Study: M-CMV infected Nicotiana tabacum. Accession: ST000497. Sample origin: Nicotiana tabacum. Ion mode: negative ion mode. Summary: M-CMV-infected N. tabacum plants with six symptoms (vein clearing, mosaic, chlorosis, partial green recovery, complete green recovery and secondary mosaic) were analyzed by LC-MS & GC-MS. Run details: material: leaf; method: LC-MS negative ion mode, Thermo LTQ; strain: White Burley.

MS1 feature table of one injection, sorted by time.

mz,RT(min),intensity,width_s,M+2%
469.0,0.66,3.8e3,6,-
818.9,0.66,3.8e3,4,-
671.6,0.66,3.7e3,3,-
781.9,0.66,3.7e3,3,-
504.3,0.66,3.6e3,5,-
750.8,0.66,3.4e3,3,-
875.3,0.66,3.3e3,5,-
986.8,0.66,3.1e3,3,-
996.6,0.66,2.7e3,3,-
897.2,0.66,2.2e3,3,-
218.1,0.66,5.8e3,3,-
855.9,0.66,4.9e3,2,-
533.0,0.66,4.1e3,6,-
472.1,0.66,3.6e3,5,-
530.9,0.66,3.5e3,6,-
836.0,0.66,2.6e3,3,-
916.6,0.66,2.3e3,4,-
349.1,0.67,5.9e3,3,-
291.0,0.67,5.9e3,2,-
302.2,0.67,3.8e3,5,-
594.1,0.67,3.1e3,5,-
465.2,0.67,3.1e3,6,-
928.5,0.67,3.1e3,3,-
689.0,0.67,2.9e3,6,-
659.2,0.67,2.8e3,4,-
444.1,0.67,2.8e3,4,-
508.1,0.67,2.6e3,3,-
905.0,0.67,2.5e3,2,-
487.1,0.68,6.1e3,4,-
595.3,0.68,5.9e3,4,-
459.3,0.68,5.9e3,1,-
541.1,0.68,5.4e3,2,-
500.2,0.68,5.0e3,3,-
406.1,0.68,5.0e3,2,-
298.2,0.68,4.7e3,5,-
969.9,0.68,4.4e3,3,-
544.5,0.68,4.0e3,2,-
431.3,0.68,3.9e3,7,-
376.3,0.68,3.7e3,2,-
983.8,0.68,3.6e3,3,-
